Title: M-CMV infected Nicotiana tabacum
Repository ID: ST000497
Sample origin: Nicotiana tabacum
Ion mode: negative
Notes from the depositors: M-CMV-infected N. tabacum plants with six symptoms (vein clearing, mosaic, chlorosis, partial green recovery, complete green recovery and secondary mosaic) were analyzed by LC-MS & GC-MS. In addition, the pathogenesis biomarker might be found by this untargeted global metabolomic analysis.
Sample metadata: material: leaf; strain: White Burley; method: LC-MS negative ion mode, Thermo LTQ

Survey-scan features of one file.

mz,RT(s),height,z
365.3,318,1.1e4,1
635.2,319,1.6e5,1
321.3,319,1.5e4,1
225.3,319,8.5e3,-
250.4,319,6.8e3,-
291.3,319,5.9e3,-
238.4,319,1.0e4,-
243.2,319,6.8e3,-
273.1,320,6.2e3,-
213.2,320,9.1e6,1
426.9,320,3.6e5,-
92.3,320,1.3e4,-
293.3,321,2.2e4,1
271.3,321,7.3e3,-
794.7,321,1.7e4,-
677.1,321,1.2e4,1
593.2,321,1.2e4,1
642.7,321,1.1e4,-
311.3,322,2.3e5,1
373.0,322,6.6e4,1
372.4,322,2.9e4,-
309.4,322,1.4e4,-
395.1,322,1.0e4,1
613.4,322,1.0e4,-
644.0,322,7.8e3,1
577.5,322,3.1e4,1
235.2,322,1.5e4,1
269.3,323,1.3e4,-
421.4,323,7.6e3,-
795.7,323,6.4e3,1
593.5,323,1.1e4,-
321.3,323,6.1e3,-
254.4,324,3.5e6,1
253.6,324,8.0e5,-
252.6,324,1.4e5,-
505.4,324,1.1e5,1
509.5,324,7.1e4,-
793.6,324,4.0e4,-
913.4,324,3.8e4,1
431.3,324,2.9e4,1
353.3,324,1.4e4,-
641.6,324,1.1e4,-
239.3,324,8.0e3,1
352.4,324,6.8e3,-
227.3,325,1.9e5,1
655.6,325,3.8e4,-
653.5,325,8.7e3,-
376.1,325,6.3e3,1
277.3,325,2.9e5,1
397.4,325,6.7e3,1
485.2,325,2.9e4,-
295.4,325,9.9e3,1
221.3,325,8.0e3,1
325.3,326,3.2e5,1
386.9,326,8.9e4,1
669.6,326,4.3e4,1
656.7,326,2.2e4,1
386.2,326,2.0e4,-
409.1,326,1.0e4,1
770.4,326,8.9e3,-
334.5,326,7.0e3,-
408.9,326,6.6e3,-
771.0,326,5.9e3,1
293.3,327,3.3e4,1
354.8,327,6.3e3,-
485.3,328,1.0e5,1
242.3,328,1.6e4,-
301.3,328,1.1e4,-
459.5,328,1.1e4,1
392.8,328,1.1e4,-
244.3,328,9.9e3,1
683.7,328,9.1e3,-
957.4,328,8.7e3,-
595.5,328,8.5e3,1
681.7,328,6.8e3,1
271.4,328,7.0e4,1
253.3,328,6.4e4,-
455.3,328,9.1e3,1
262.4,328,7.1e3,-
433.4,328,4.8e4,1
507.5,328,4.6e4,1
269.4,328,2.3e4,-
695.6,328,1.6e4,1
379.4,328,1.6e4,1
270.5,328,1.3e4,-
935.4,329,1.8e5,1
555.5,329,2.3e4,-
297.4,329,1.7e4,1
633.0,329,8.2e3,-
927.6,329,7.0e3,1
481.4,329,1.6e5,1
241.3,329,6.8e4,-
775.4,329,1.4e4,-
650.9,329,8.0e3,-
370.6,329,7.1e3,-
909.5,329,5.9e3,-
670.8,330,1.6e4,-
691.6,330,7.2e3,-
279.3,330,1.5e5,1
339.3,330,1.4e5,1
400.9,330,5.3e4,1
394.3,330,1.4e4,-
291.3,330,8.2e3,1
684.7,330,8.0e3,1
675.4,331,2.3e5,1
337.5,331,8.3e3,-
495.5,331,8.1e3,-
253.3,331,9.1e4,-
371.3,331,9.7e3,-
776.4,331,7.7e3,-
205.2,331,6.2e4,1
373.4,331,1.1e4,-
485.5,331,7.0e3,-
952.7,331,6.6e3,-
471.5,331,6.6e3,-
373.1,332,2.4e4,1
571.6,332,1.8e4,-
267.4,332,1.1e4,1
331.4,332,2.9e5,1
305.3,332,2.7e5,1
712.6,332,1.2e5,1
645.8,332,1.8e4,-
748.7,332,1.6e4,-
406.6,332,1.4e4,-
750.5,332,7.4e3,-
734.7,332,7.4e3,1
417.5,332,6.6e3,-
632.4,332,6.3e3,-
483.4,333,7.7e4,1
489.3,333,4.3e4,-
409.4,333,3.4e4,1
461.5,333,1.0e4,1
392.4,333,9.6e3,-
634.1,333,6.7e3,-
675.4,333,3.2e5,1
286.6,333,7.1e4,1
285.5,333,1.7e4,-
697.5,333,1.6e4,1
683.7,333,9.3e3,-
381.4,333,7.2e3,1
749.5,333,1.2e4,-
523.5,333,1.0e4,1
747.6,334,2.0e4,-
841.7,334,1.4e4,1
255.3,334,2.8e6,1
473.4,334,4.8e5,1
534.9,334,1.4e5,1
301.2,334,3.0e4,1
533.9,334,2.0e4,-
396.4,334,1.8e4,-
919.8,334,1.5e4,-
587.4,334,7.9e3,1
651.5,334,7.7e3,-
509.4,335,2.3e4,-
511.4,335,1.6e4,-
818.9,335,1.1e4,-
804.6,335,1.1e4,1
953.0,335,8.5e3,-
876.7,335,7.6e3,1
817.6,335,6.6e3,-
803.6,335,5.9e3,-
400.9,335,7.4e3,-
738.7,335,5.9e3,-
513.3,336,1.5e5,1
953.6,336,2.5e4,-
106.8,336,1.9e4,1
371.2,336,8.4e3,-
831.7,336,1.1e5,1
476.5,336,7.8e3,-
352.4,336,6.7e3,-
936.8,336,5.0e4,-
495.5,336,8.9e3,-
740.8,336,8.9e3,-
592.3,336,7.4e3,1
281.3,337,4.4e5,1
955.5,337,9.6e3,1
489.3,337,7.2e3,-
485.5,337,2.0e4,1
707.6,337,1.1e4,1
367.5,337,1.0e4,1
833.7,338,3.0e4,-
677.4,338,2.9e4,1
106.3,338,1.2e4,-
437.5,338,9.0e3,1
407.1,338,8.2e3,-
741.6,338,1.1e4,1
513.3,339,1.3e5,1
179.0,339,3.5e4,-
954.6,339,1.7e4,-
499.5,339,5.1e4,1
349.3,339,3.5e4,-
299.4,339,2.1e4,1
393.0,339,1.1e4,1
615.6,339,6.6e3,1
471.5,339,6.4e3,-
941.6,339,2.8e4,1
727.6,339,1.8e4,1
476.5,339,1.3e4,1
834.7,339,1.2e4,-
363.4,339,1.0e4,-
348.6,339,9.7e3,-
410.9,339,9.0e3,-
397.4,339,8.8e3,-
219.3,340,1.2e5,1
922.8,340,1.5e4,-
413.0,340,1.2e4,1
924.6,340,5.4e4,1
398.1,340,1.8e4,1
336.5,341,7.0e4,1
269.4,341,3.9e4,1
485.5,341,2.2e4,1
677.3,341,2.1e4,1
952.8,341,6.7e3,-
776.5,341,6.6e3,-
839.7,341,5.0e4,1
412.0,341,4.4e4,-
937.6,342,5.6e5,1
773.3,342,1.4e5,1
709.6,342,6.6e3,-
407.3,342,6.0e3,-
94.9,342,8.9e3,-
499.5,342,6.2e4,1
857.6,342,6.9e3,1
936.7,343,6.2e4,-
923.6,343,8.0e4,1
874.8,343,1.6e4,-
659.2,343,1.1e4,-
710.6,344,7.9e3,-
515.5,344,6.7e3,1
711.2,344,3.3e4,-
697.0,344,9.3e3,-
339.5,344,7.0e3,1
653.4,345,2.4e4,1
394.9,345,1.8e4,-
749.4,345,8.1e3,-
277.4,345,7.0e3,-
599.3,345,4.4e4,1
525.5,345,1.5e4,-
591.5,345,7.5e3,-
819.7,345,7.3e3,-
301.4,345,6.3e3,-
318.6,346,2.5e6,1
317.8,346,1.0e6,-
637.6,346,1.5e5,1
743.6,346,7.0e4,1
186.1,346,4.0e4,-
703.6,346,2.4e4,1
635.7,346,2.1e4,-
594.0,346,1.9e4,-
664.5,346,1.9e4,1
634.8,346,1.6e4,-
315.6,346,1.4e4,-
764.6,346,1.3e4,1
650.7,346,9.6e3,1
721.7,346,8.9e3,-
722.6,346,8.1e3,1
580.2,346,7.0e3,-
364.4,346,5.9e3,-
636.7,346,5.0e4,-
791.7,346,1.7e4,1
387.5,346,1.1e4,1
157.2,346,1.1e4,-
452.4,346,1.0e4,1
595.5,346,6.9e3,-
878.2,346,6.8e3,1
448.6,347,7.0e3,-
667.3,347,1.2e4,1
417.5,347,8.1e3,-
662.8,347,6.3e3,1
374.5,347,5.9e3,-
731.7,347,7.5e3,-
730.2,347,7.2e3,-
720.8,347,5.9e3,-
283.4,348,2.7e6,1
567.0,348,1.2e5,-
395.0,348,2.4e4,1
629.1,348,2.0e4,1
314.2,348,1.7e4,-
277.4,348,9.1e3,1
394.1,348,7.9e3,-
687.7,348,7.9e3,1
569.1,348,7.7e3,-
615.3,348,7.5e3,1
842.8,348,7.4e3,-
329.3,348,7.4e3,-
641.6,348,7.2e3,-
350.6,348,1.2e4,-
686.7,348,8.6e3,-
166.1,348,7.6e3,-
351.4,348,7.5e3,-
843.7,348,7.3e3,-
412.0,348,5.9e3,-
90.9,349,2.3e4,-
585.2,349,1.7e4,-
428.2,349,1.4e4,-
653.4,349,1.3e4,1
343.4,349,1.1e4,-
373.4,349,9.8e3,-
316.4,349,8.2e3,-
353.1,349,7.7e3,-
829.7,349,7.5e3,-
729.3,349,6.4e3,-
666.9,349,6.4e3,-
750.7,349,6.2e3,-
658.0,349,5.9e3,-
345.4,349,6.9e5,1
300.9,349,1.3e5,1
227.3,349,6.6e4,1
759.7,349,5.4e4,-
659.7,349,4.2e4,1
447.6,349,3.0e4,-
135.1,349,2.3e4,-
712.6,349,1.5e4,-
659.0,350,1.7e4,-
459.6,350,1.2e4,-
751.4,350,1.1e4,1
831.1,350,1.0e4,-
396.9,350,7.4e3,-
485.0,350,6.0e3,-
429.0,350,4.5e4,1
517.6,350,2.7e4,-
873.7,350,1.8e4,-
311.5,350,1.4e4,1
790.7,350,1.3e4,-
279.4,350,7.5e3,-
460.6,350,6.3e3,-
445.5,351,2.0e5,1
403.5,351,1.0e5,-
559.6,351,8.7e4,1
760.7,351,3.3e4,1
385.0,351,2.7e4,1
648.8,351,2.5e4,1
646.8,351,2.1e4,1
309.4,351,1.8e4,1
713.7,351,7.6e3,1
401.0,351,6.1e4,1
112.0,351,5.1e4,-
717.7,351,3.9e4,1
357.1,351,3.9e4,1
599.4,351,2.2e4,1
685.6,351,2.0e4,-
518.6,351,1.5e4,1
184.1,351,1.4e4,-
828.7,351,6.7e3,-
400.3,351,1.8e4,-
405.5,351,1.6e4,-
356.5,351,9.3e3,-
372.9,351,6.9e3,-
485.3,351,6.0e3,-
787.8,352,7.3e3,-
744.7,352,7.4e4,-
513.3,352,2.0e4,1
359.4,352,1.3e4,1
788.7,352,9.9e3,-
763.7,352,8.6e3,-
721.7,352,8.3e3,1
676.9,352,7.3e3,1
922.9,353,1.0e4,-
745.3,353,3.5e5,1
789.7,353,2.2e4,-
788.2,353,8.6e3,-
762.8,353,7.8e3,-
138.0,354,6.0e3,-
541.9,355,4.5e4,1
570.1,355,1.1e4,-
480.4,356,1.3e5,1
397.2,356,1.7e4,1
353.1,356,1.7e4,-
555.8,356,8.4e3,-
909.4,356,7.9e3,1
396.8,356,2.0e4,1
396.4,357,1.1e4,-
777.5,357,6.4e3,-
669.5,358,2.7e4,1
297.4,358,8.6e3,-
777.6,358,6.8e3,-
674.7,358,7.1e3,-
673.7,358,6.7e3,-
599.4,358,1.0e5,1
173.0,359,2.8e4,-
527.6,360,1.6e4,1
383.5,360,8.2e3,1
314.8,360,6.4e3,-
396.8,360,2.6e4,1
353.1,360,1.6e4,1
748.3,360,1.6e4,1
279.5,360,6.8e3,-
967.5,360,6.6e3,1
358.8,361,9.4e3,-
937.5,362,1.4e4,-
970.6,362,7.2e3,1
969.5,362,6.9e3,-
907.4,363,2.8e4,1
938.5,363,1.1e4,-
843.7,363,1.1e4,1
506.1,363,6.8e3,-
431.5,363,6.3e3,-
778.8,363,6.0e3,-
393.3,364,2.8e4,1
861.6,364,7.5e3,-
